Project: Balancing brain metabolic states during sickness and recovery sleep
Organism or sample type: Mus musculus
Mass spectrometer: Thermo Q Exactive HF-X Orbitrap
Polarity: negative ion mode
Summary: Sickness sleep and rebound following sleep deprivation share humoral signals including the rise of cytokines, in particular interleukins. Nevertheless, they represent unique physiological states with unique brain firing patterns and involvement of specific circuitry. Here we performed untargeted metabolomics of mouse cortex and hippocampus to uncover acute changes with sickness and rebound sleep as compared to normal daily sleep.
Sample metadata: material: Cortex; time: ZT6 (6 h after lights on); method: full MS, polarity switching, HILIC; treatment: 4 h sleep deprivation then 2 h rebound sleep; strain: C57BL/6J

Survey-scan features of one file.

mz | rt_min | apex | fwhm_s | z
174.9374 | 11.75 | 2.4e6 | 8 | -
96.9599 | 11.75 | 1.0e6 | 29 | -
156.9305 | 11.75 | 6.9e5 | 17 | -
93.0344 | 11.77 | 4.1e6 | 11 | -
73.0294 | 11.77 | 2.7e6 | 17 | -
528.8637 | 11.77 | 4.4e5 | 66 | -
454.8355 | 11.77 | 3.2e5 | 24 | -
176.9356 | 11.78 | 2.4e6 | 36 | -
254.9228 | 11.78 | 4.3e5 | 38 | -
147.9374 | 11.78 | 3.8e5 | 16 | -
296.8819 | 11.82 | 8.2e5 | 20 | 1
278.8714 | 11.82 | 5.0e5 | 17 | -
121.0293 | 11.84 | 4.4e6 | 20 | -
101.0607 | 11.84 | 4.2e6 | 9 | -
174.9752 | 11.84 | 2.2e6 | 12 | -
156.9617 | 11.84 | 6.4e5 | 11 | -
350.9735 | 11.84 | 3.5e5 | 12 | -
87.0450 | 11.86 | 3.5e6 | 16 | -
112.0515 | 11.86 | 2.1e6 | 11 | -
432.8658 | 11.86 | 1.4e6 | 19 | -
194.4099 | 11.86 | 3.2e5 | 4 | -
176.9356 | 11.88 | 2.5e6 | 29 | -
129.0919 | 11.88 | 2.4e6 | 13 | -
234.9357 | 11.88 | 6.0e5 | 16 | -
332.9098 | 11.90 | 1.5e6 | 93 | -
320.9778 | 11.90 | 3.5e5 | 9 | -
174.9377 | 11.92 | 2.1e6 | 7 | -
156.9297 | 11.92 | 6.2e5 | 9 | -
406.8400 | 11.92 | 3.7e5 | 26 | -
521.9831 | 11.93 | 6.0e5 | 8 | -
93.0344 | 11.95 | 4.2e6 | 22 | -
579.0269 | 11.95 | 5.0e5 | 8 | -
168.9906 | 11.97 | 2.1e6 | 4 | -
93.0012 | 11.97 | 8.3e5 | 57 | -
354.8790 | 11.97 | 5.8e5 | 55 | -
202.9429 | 11.97 | 4.1e5 | 19 | -
115.0763 | 11.99 | 4.7e6 | 11 | -
176.9605 | 11.99 | 3.8e6 | 10 | -
129.0191 | 11.99 | 1.2e6 | 7 | -
514.9523 | 11.99 | 9.8e5 | 8 | -
173.0091 | 11.99 | 4.8e5 | 8 | -
338.9883 | 12.01 | 3.8e6 | 8 | 1
174.9751 | 12.03 | 2.0e6 | 16 | -
174.9387 | 12.03 | 1.6e6 | 9 | -
96.9694 | 12.05 | 3.2e6 | 8 | -
112.0514 | 12.07 | 2.0e6 | 8 | -
237.0072 | 12.07 | 7.0e5 | 8 | -
156.9618 | 12.07 | 5.8e5 | 4 | -
121.0293 | 12.08 | 4.3e6 | 16 | -
73.0294 | 12.08 | 2.6e6 | 11 | -
174.9522 | 12.08 | 2.2e6 | 18 | -
156.9420 | 12.08 | 5.7e5 | 16 | -
177.9255 | 12.08 | 3.2e5 | 24 | -
143.1075 | 12.10 | 3.4e6 | 9 | -
87.0450 | 12.10 | 3.2e6 | 18 | -
334.8892 | 12.10 | 6.6e5 | 29 | -
112.0515 | 12.14 | 1.9e6 | 9 | -
350.9084 | 12.14 | 5.2e5 | 22 | -
174.9523 | 12.16 | 2.8e6 | 19 | -
350.9079 | 12.16 | 6.5e5 | 65 | -
156.9297 | 12.16 | 5.7e5 | 11 | -
115.0763 | 12.18 | 4.7e6 | 15 | -
236.9122 | 12.18 | 1.1e6 | 9 | -
350.8671 | 12.18 | 3.4e5 | 16 | -
157.1231 | 12.20 | 4.2e6 | 7 | -
138.0194 | 12.20 | 3.7e6 | 7 | -
143.1076 | 12.20 | 3.3e6 | 15 | -
174.9671 | 12.20 | 3.2e5 | 8 | -
129.0919 | 12.21 | 2.4e6 | 16 | -
103.9988 | 12.21 | 3.4e5 | 90 | -
174.9146 | 12.23 | 3.3e5 | 27 | -
112.0515 | 12.27 | 2.1e6 | 3 | -
93.0344 | 12.33 | 4.4e6 | 19 | -
157.1232 | 12.33 | 4.1e6 | 4 | -
219.1752 | 12.33 | 3.6e6 | 27 | -
96.9695 | 12.33 | 3.1e6 | 18 | -
73.0294 | 12.33 | 2.6e6 | 17 | -
112.0515 | 12.33 | 2.3e6 | 8 | -
214.9364 | 12.35 | 2.1e6 | 7 | -
84.0090 | 12.35 | 1.9e6 | 20 | -
174.9748 | 12.35 | 1.7e6 | 16 | -
275.8817 | 12.35 | 1.3e6 | 112 | 1
256.8712 | 12.35 | 5.9e5 | 82 | -
272.8873 | 12.35 | 5.7e5 | 86 | -
350.9734 | 12.35 | 3.2e5 | 20 | -
121.0293 | 12.38 | 4.2e6 | 19 | -
196.8946 | 12.38 | 3.8e5 | 86 | -
157.1232 | 12.40 | 4.1e6 | 10 | -
178.9151 | 12.40 | 9.2e5 | 19 | 2
87.0450 | 12.42 | 3.2e6 | 18 | -
336.8685 | 12.44 | 2.5e6 | 17 | -
358.8377 | 12.44 | 5.8e5 | 15 | 1
889.8023 | 12.44 | 3.7e5 | 54 | -
115.0763 | 12.46 | 4.9e6 | 11 | -
101.0606 | 12.46 | 4.1e6 | 13 | -
129.0919 | 12.48 | 2.4e6 | 9 | -
174.9528 | 12.48 | 2.3e6 | 24 | -
174.9373 | 12.48 | 1.7e6 | 13 | -
512.8322 | 12.48 | 8.2e5 | 17 | -
96.9600 | 12.48 | 6.0e5 | 17 | -
156.9421 | 12.48 | 5.9e5 | 21 | -
890.7865 | 12.48 | 3.6e5 | 26 | -
350.8671 | 12.49 | 3.2e5 | 22 | -
121.0293 | 12.51 | 3.8e6 | 4 | -
176.9605 | 12.51 | 3.4e6 | 9 | -
73.0294 | 12.51 | 2.6e6 | 8 | -
214.9365 | 12.51 | 2.4e6 | 7 | -
174.9635 | 12.51 | 8.6e5 | 18 | -
93.0345 | 12.53 | 4.0e6 | 11 | -
166.9935 | 12.53 | 1.3e6 | 103 | -
143.1076 | 12.55 | 3.2e6 | 8 | -
174.9379 | 12.55 | 1.7e6 | 9 | -
350.9099 | 12.55 | 5.6e5 | 11 | -
801.8210 | 12.55 | 3.4e5 | 67 | -
214.9365 | 12.57 | 2.2e6 | 26 | -
276.8800 | 12.59 | 4.0e5 | 94 | -
121.0294 | 12.61 | 3.9e6 | 6 | -
129.0919 | 12.61 | 2.4e6 | 25 | -
87.4763 | 12.61 | 3.2e5 | 7 | -
87.0450 | 12.63 | 3.2e6 | 12 | -
106.9645 | 12.63 | 4.8e5 | 45 | -
174.9436 | 12.63 | 4.8e5 | 18 | -
101.0606 | 12.64 | 4.4e6 | 36 | -
138.0195 | 12.64 | 3.6e6 | 22 | -
73.0294 | 12.64 | 2.5e6 | 9 | -
134.0471 | 12.64 | 1.8e6 | 9 | -
174.9755 | 12.64 | 1.6e6 | 18 | -
76.9699 | 12.66 | 3.1e5 | 34 | -
240.0512 | 12.68 | 3.0e5 | 9 | -
87.0450 | 12.70 | 3.2e6 | 4 | -
320.0619 | 12.70 | 1.5e6 | 9 | 1
496.0260 | 12.70 | 1.4e6 | 9 | 1
219.1752 | 12.72 | 3.7e6 | 22 | -
143.1075 | 12.72 | 3.3e6 | 12 | -
176.9605 | 12.72 | 3.0e6 | 18 | -
112.0515 | 12.72 | 2.1e6 | 17 | -
84.0090 | 12.72 | 1.8e6 | 17 | -
302.0514 | 12.72 | 5.2e5 | 9 | -
121.0293 | 12.78 | 4.1e6 | 15 | -
93.0344 | 12.79 | 4.4e6 | 25 | -
134.0470 | 12.79 | 1.7e6 | 8 | -
237.9075 | 12.79 | 7.2e5 | 9 | -
234.9356 | 12.79 | 6.4e5 | 159 | -
73.0294 | 12.85 | 2.6e6 | 16 | -
112.0514 | 12.85 | 2.0e6 | 8 | -
89.0243 | 12.85 | 1.1e6 | 13 | -
96.9599 | 12.85 | 5.2e5 | 60 | -
218.8983 | 12.85 | 3.6e5 | 11 | -
87.0450 | 12.87 | 3.2e6 | 18 | -
96.9695 | 12.87 | 2.9e6 | 33 | -
174.9518 | 12.87 | 1.7e6 | 18 | -
156.9424 | 12.87 | 5.0e5 | 8 | -
174.9437 | 12.91 | 3.5e5 | 18 | -
112.9371 | 12.92 | 9.6e5 | 6 | -
134.0470 | 12.94 | 1.7e6 | 8 | -
94.9806 | 12.96 | 4.9e6 | 9 | -
219.1752 | 12.96 | 3.8e6 | 9 | -
288.9009 | 12.96 | 3.6e5 | 12 | -
121.0293 | 12.98 | 3.9e6 | 9 | -
138.0194 | 12.98 | 3.7e6 | 9 | -
112.0514 | 13.00 | 2.3e6 | 9 | -
350.9739 | 13.00 | 3.3e5 | 39 | -
358.9062 | 13.02 | 7.8e5 | 131 | -
534.8702 | 13.02 | 3.9e5 | 110 | -
121.0293 | 13.04 | 4.1e6 | 18 | -
87.0450 | 13.04 | 3.5e6 | 13 | -
129.0919 | 13.04 | 2.5e6 | 16 | -
174.9754 | 13.04 | 1.5e6 | 11 | -
93.0012 | 13.04 | 9.4e5 | 108 | -
152.0352 | 13.06 | 6.1e5 | 633 | -
174.9697 | 13.06 | 3.2e5 | 22 | -
143.1075 | 13.07 | 3.3e6 | 19 | -
174.0407 | 13.07 | 2.7e6 | 40 | -
176.9607 | 13.07 | 2.5e6 | 7 | -
317.8735 | 13.07 | 1.3e6 | 10 | -
726.7944 | 13.09 | 2.4e6 | 123 | -
89.0243 | 13.09 | 1.2e6 | 28 | -
174.9393 | 13.09 | 9.8e5 | 9 | -
115.0762 | 13.11 | 4.6e6 | 6 | -
196.9758 | 13.11 | 4.4e5 | 9 | -
93.0344 | 13.13 | 3.9e6 | 6 | -
138.0194 | 13.13 | 3.4e6 | 6 | -
96.9694 | 13.13 | 2.7e6 | 4 | -
134.0469 | 13.13 | 1.6e6 | 7 | -
350.8674 | 13.13 | 3.1e5 | 21 | -
219.1751 | 13.17 | 3.4e6 | 9 | -
902.7578 | 13.17 | 4.0e5 | 33 | 1
84.0089 | 13.19 | 1.9e6 | 17 | -
73.0294 | 13.21 | 2.4e6 | 13 | -
174.9519 | 13.21 | 1.7e6 | 26 | -
115.0762 | 13.22 | 4.9e6 | 6 | -
112.0514 | 13.22 | 2.3e6 | 7 | -
105.0555 | 13.22 | 5.6e5 | 176 | -
93.0344 | 13.24 | 4.1e6 | 19 | -
143.1075 | 13.24 | 3.4e6 | 10 | -
157.1231 | 13.26 | 4.0e6 | 12 | -
214.9364 | 13.26 | 1.7e6 | 12 | -
138.0194 | 13.28 | 3.6e6 | 11 | -
112.0514 | 13.28 | 2.1e6 | 7 | -
88.0403 | 13.28 | 6.9e5 | 99 | -
